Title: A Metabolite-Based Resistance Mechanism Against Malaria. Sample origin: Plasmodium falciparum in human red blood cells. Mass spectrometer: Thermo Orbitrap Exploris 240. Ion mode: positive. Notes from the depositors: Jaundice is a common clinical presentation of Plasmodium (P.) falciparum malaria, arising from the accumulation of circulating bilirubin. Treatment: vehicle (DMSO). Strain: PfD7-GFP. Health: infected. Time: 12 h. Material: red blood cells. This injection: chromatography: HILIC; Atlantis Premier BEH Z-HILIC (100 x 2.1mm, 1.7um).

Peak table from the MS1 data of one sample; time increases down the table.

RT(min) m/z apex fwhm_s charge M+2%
16.09 88.5504 1.2e5 32 - -
16.09 90.0911 8.8e4 10 - -
16.11 843.2759 3.0e5 15 - -
16.11 893.8195 2.1e5 41 - -
16.11 755.1490 2.0e5 12 - -
16.11 837.6639 1.5e5 6 - -
16.11 836.3310 8.2e4 6 - -
16.12 799.9972 2.7e5 12 - -
16.12 794.2089 2.4e5 13 - -
16.12 839.3874 2.3e5 17 - -
16.12 721.5256 1.8e5 8 - -
16.12 714.7256 1.8e5 35 - -
16.12 889.0561 1.8e5 6 - -
16.12 848.1640 1.6e5 7 - -
16.12 93.4574 8.7e4 16 - -
16.14 759.6526 3.7e5 7 - -
16.14 850.2256 2.6e5 8 - -
16.14 896.5840 2.0e5 27 - -
16.14 892.8804 1.9e5 27 - -
16.14 802.4702 1.8e5 6 - -
16.14 888.4091 1.7e5 13 - -
16.14 758.6013 8.8e4 8 - -
16.15 843.4438 5.2e5 23 - -
16.15 721.4307 3.8e5 26 - -
16.15 889.1164 1.5e5 12 - -
16.15 846.0584 1.5e5 14 - -
16.15 74.0599 1.4e5 52 - -
16.15 801.3644 1.3e5 5 - -
16.15 886.4087 1.1e5 16 - -
16.17 890.0578 2.8e5 8 - -
16.17 794.5255 2.5e5 20 - -
16.17 844.9403 2.2e5 6 - -
16.17 800.3125 1.6e5 12 - -
16.17 688.5020 1.4e5 7 - -
16.17 556.1369 1.1e5 4 - -
16.17 86.0962 9.8e4 7 - -
16.18 798.5794 2.7e5 23 - -
16.18 794.4730 2.2e5 17 - -
16.18 839.6645 2.1e5 31 - -
16.18 793.9450 2.1e5 26 - -
16.18 759.7512 1.9e5 5 - -
16.18 758.4004 1.8e5 10 - -
16.18 887.5834 1.7e5 13 - -
16.18 837.2728 1.4e5 6 - -
16.18 300.2012 9.2e4 25 - -
16.20 896.5253 2.5e5 18 - -
16.20 795.3665 2.4e5 8 - -
16.20 805.5295 2.4e5 22 - -
16.20 795.9487 2.4e5 17 - -
16.20 849.1072 1.6e5 7 3 -
16.20 896.4086 1.6e5 11 - -
16.20 758.3512 1.5e5 7 - -
16.20 428.0361 1.5e5 41 - -
16.20 846.4411 1.3e5 14 - -
16.20 836.8314 1.2e5 8 - -
16.20 184.1805 8.9e4 18 - -
16.22 799.1053 5.6e5 7 - -
16.22 797.8950 2.5e5 6 - -
16.22 797.6851 2.4e5 10 - -
16.22 758.1005 1.9e5 12 - -
16.22 837.1095 1.6e5 36 - -
16.22 839.9987 1.4e5 6 - -
16.22 837.7199 1.1e5 9 - -
16.23 838.8310 4.3e5 19 - -
16.23 800.1546 3.1e5 10 - -
16.23 756.4998 3.0e5 13 - -
16.23 799.7879 2.7e5 14 - -
16.23 846.9412 2.3e5 22 - -
16.23 845.8864 1.7e5 20 - -
16.23 845.6619 1.6e5 17 - -
16.23 144.9566 1.6e5 50 - -
16.23 756.6507 1.1e5 9 - -
16.23 839.9422 1.1e5 13 - -
16.25 844.4408 3.2e5 41 - -
16.25 794.7888 3.0e5 23 - -
16.25 755.7480 2.0e5 11 - -
16.25 889.4088 1.8e5 14 - -
16.25 847.2728 1.7e5 6 - -
16.25 802.0493 1.5e5 17 - -
16.25 849.2188 1.1e5 5 - -
16.25 887.8810 1.1e5 8 - -
16.26 757.6521 3.9e5 12 - -
16.26 887.1730 2.3e5 14 - -
16.26 805.7932 2.0e5 13 - -
16.26 839.2770 1.8e5 6 2 -
16.26 801.1042 1.6e5 7 - -
16.26 839.8903 1.4e5 8 - -
16.26 840.8355 1.4e5 8 - -
16.28 838.9424 5.3e5 4 - -
16.28 794.2619 1.6e5 10 1 -
16.28 800.5775 1.5e5 6 - -
16.28 896.3466 1.3e5 5 - -
16.28 889.4687 1.3e5 9 - -
16.29 839.4986 2.3e5 17 3 -
16.29 795.4730 2.1e5 30 - -
16.29 756.3998 2.0e5 22 - -
16.29 848.8862 1.5e5 15 - -
16.31 723.2876 3.5e5 20 - -
16.31 839.6101 2.5e5 18 - -
16.31 802.2070 2.3e5 28 - -
